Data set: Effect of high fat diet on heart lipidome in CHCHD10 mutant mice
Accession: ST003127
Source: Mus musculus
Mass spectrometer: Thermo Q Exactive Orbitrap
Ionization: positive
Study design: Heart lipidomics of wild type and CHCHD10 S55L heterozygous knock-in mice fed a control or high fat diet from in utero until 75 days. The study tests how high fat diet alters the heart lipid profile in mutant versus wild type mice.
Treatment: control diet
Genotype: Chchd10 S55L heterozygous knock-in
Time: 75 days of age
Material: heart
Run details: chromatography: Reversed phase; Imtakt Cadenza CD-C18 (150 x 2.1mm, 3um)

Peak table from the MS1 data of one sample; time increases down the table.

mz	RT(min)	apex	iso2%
823.9993	7.48	5.6e5	-
1100.6443	7.48	3.2e5	-
655.4384	7.48	2.7e5	-
552.8315	7.48	2.5e5	-
506.3588	7.50	2.8e6	-
623.4104	7.50	5.8e5	-
680.4773	7.50	4.9e5	-
427.3888	7.50	4.7e5	-
524.0529	7.50	4.6e5	-
341.3038	7.50	3.1e5	-
828.6014	7.52	2.0e6	15
1073.7463	7.52	9.9e5	-
374.3619	7.52	9.0e5	-
561.8160	7.52	5.8e5	-
623.2895	7.52	4.4e5	-
626.2957	7.52	3.9e5	-
810.0778	7.52	3.8e5	-
631.3287	7.54	1.9e6	-
572.3670	7.54	1.1e6	-
604.3086	7.54	4.9e5	-
529.3969	7.54	3.8e5	-
584.4727	7.56	3.6e5	-
647.3017	7.56	2.9e5	-
678.4697	7.56	2.5e5	-
809.5760	7.58	3.5e5	-
408.2918	7.60	2.4e5	-
784.5763	7.62	3.5e6	13
714.5348	7.62	6.5e5	-
300.2891	7.66	8.3e5	-
694.4638	7.68	6.7e5	11
563.3485	7.68	2.7e5	-
376.3179	7.70	1.2e6	-
442.3882	7.70	2.2e5	-
392.2919	7.72	4.7e5	-
540.4459	7.72	4.1e5	-
940.1944	7.74	2.5e5	-
510.3551	7.74	2.2e5	-
562.3260	7.76	2.9e6	9
354.3360	7.76	2.4e6	3
670.5097	7.76	7.2e5	13
611.2651	7.76	3.5e5	-
650.4379	7.76	3.4e5	-
380.3515	7.76	2.9e5	-
1049.6495	7.76	2.2e5	-
963.6391	7.78	4.2e6	16
526.2872	7.78	2.6e6	5
985.6210	7.78	2.5e6	14
520.2799	7.78	2.2e6	7
464.3129	7.78	1.6e6	5
336.3254	7.78	1.3e6	-
341.3043	7.78	1.2e6	-
1007.6028	7.78	1.0e6	19
1027.6674	7.78	5.6e5	15
542.2611	7.78	5.3e5	6
1029.5855	7.78	4.8e5	16
1001.5882	7.78	4.7e5	16
588.2579	7.78	4.0e5	-
1005.6857	7.78	3.8e5	-
1023.5707	7.78	3.5e5	32
838.5973	7.78	3.1e5	-
566.2756	7.80	4.2e5	-
319.2989	7.80	2.9e5	-
1017.5578	7.80	2.2e5	79
566.3808	7.82	1.9e6	7
594.2747	7.82	3.5e5	-
998.6967	7.84	2.5e5	-
508.3394	7.86	6.4e5	-
326.3049	7.88	1.4e6	-
626.4832	7.90	7.0e5	-
496.4204	7.90	3.5e5	-
340.3934	7.90	2.7e5	-
342.3727	7.92	3.1e5	-
664.4539	7.94	3.0e5	-
373.2110	7.94	2.4e5	-
538.3865	7.98	9.2e5	7
954.6719	7.98	3.2e5	20
868.1214	7.98	2.3e5	-
625.3644	8.04	7.5e5	7
508.3762	8.04	5.3e5	5
647.3464	8.04	2.3e5	-
651.3800	8.06	1.4e6	8
582.4574	8.06	4.0e5	-
673.3618	8.06	3.7e5	8
728.5522	8.06	2.7e5	-
910.6456	8.12	4.2e5	16
684.5252	8.23	3.6e5	-
538.3864	8.25	4.3e6	6
678.4697	8.27	1.6e6	9
866.6190	8.27	4.5e5	-
560.3681	8.27	3.0e5	-
510.3915	8.29	1.1e6	5
282.2788	8.29	8.8e5	-
424.2818	8.31	5.3e5	-
431.3837	8.31	3.1e5	-
408.3079	8.33	9.7e5	4
444.3308	8.33	2.8e5	-
902.3934	8.35	4.9e6	18
923.3226	8.35	9.3e5	25
972.4720	8.35	5.8e5	20
929.4047	8.35	4.0e5	-
594.4125	8.35	3.1e5	-
944.4411	8.35	2.5e5	22
907.3486	8.37	2.2e6	17
986.4874	8.37	1.0e6	24
930.4251	8.37	8.6e5	18
640.4987	8.39	5.2e5	8
790.5582	8.41	3.0e5	-
386.3253	8.45	2.2e6	2
448.2959	8.45	4.7e5	-
822.5933	8.45	3.9e5	14
757.6477	8.45	3.3e5	11
402.2995	8.45	3.3e5	-
494.4047	8.45	2.2e5	-
456.4043	8.47	4.4e6	5
466.3290	8.47	3.0e6	4
488.3108	8.47	6.8e5	6
510.2930	8.47	3.0e5	-
596.4731	8.57	3.8e5	-
520.4209	8.59	3.0e6	6
496.3397	8.62	3.6e5	-
326.3779	8.68	1.4e6	3
312.3623	8.74	1.1e6	3
628.1947	8.74	7.3e5	39
408.3082	8.74	6.4e5	-
424.2821	8.74	3.1e5	-
790.5589	8.74	3.0e5	19
430.3640	8.74	2.5e5	-
431.3841	8.74	2.5e5	-
552.4469	8.76	3.1e5	-
394.2164	8.76	2.6e5	-
508.4362	8.76	2.2e5	54
517.3672	8.80	4.9e5	6
387.3037	8.80	3.0e5	-
968.2277	8.80	2.6e5	17
476.3946	8.82	1.1e6	6
539.3493	8.82	6.3e5	-
552.4026	8.82	5.8e5	7
459.3678	8.82	3.8e5	-
298.3467	8.82	3.1e5	-
481.3501	8.82	2.6e5	-
309.2787	8.82	2.5e5	-
543.3830	8.93	8.3e5	5
565.3649	8.95	1.3e6	5
413.3200	8.95	4.9e5	-
581.3388	8.95	3.1e5	12
786.5942	9.01	3.4e5	12
355.3317	9.03	2.5e5	-
334.3102	9.07	6.6e5	-
432.3683	9.07	4.2e5	-
309.2786	9.07	3.5e5	-
578.4180	9.14	2.9e5	8
574.3842	9.16	4.3e5	-
925.5200	9.18	4.0e5	17
947.5020	9.18	2.3e5	21
742.5673	9.20	5.5e5	11
511.2829	9.26	3.1e5	-
369.3515	9.26	2.2e5	-
552.3098	9.28	2.9e5	6
393.2975	9.36	5.2e5	4
698.5412	9.38	7.5e5	9
490.4255	9.42	2.8e5	6
569.4352	9.49	3.6e5	7
328.3208	9.51	1.9e6	3
350.3028	9.51	2.4e5	-
368.4250	9.53	9.6e5	4
510.3556	9.57	3.4e5	-
342.3729	9.59	9.6e5	3
654.5150	9.59	8.6e5	9
925.5204	9.78	2.3e5	15
610.4890	9.82	7.0e5	8
365.3027	9.97	2.2e5	-
284.2946	10.03	2.5e5	-
566.4626	10.07	5.7e5	6
310.3102	10.14	1.1e6	2
566.4181	10.14	2.3e5	-
674.4754	10.16	2.5e5	-
996.2587	10.18	2.6e5	12
538.4231	10.20	3.6e5	7
510.4517	10.26	5.6e5	6
484.4357	10.32	7.6e5	5
702.2131	10.32	5.3e5	47
822.5627	10.32	4.0e5	-
774.5637	10.34	9.3e5	14
800.5792	10.34	9.1e5	14
522.4363	10.34	4.0e5	5
796.5460	10.34	2.5e5	-
818.5892	10.40	3.6e5	17
372.2930	10.42	2.8e5	-
672.5038	10.42	2.6e5	-
927.5349	10.46	3.2e5	15
494.3602	10.46	2.3e5	-
336.3256	10.48	4.1e6	3
319.2992	10.48	6.9e5	-
772.5477	10.57	2.3e5	-
284.2944	10.59	3.6e5	-
798.5630	10.59	3.1e5	-
884.5425	10.61	4.1e5	20
889.4980	10.61	2.4e5	13
354.4089	10.65	3.7e6	4
391.2837	10.67	1.2e6	-
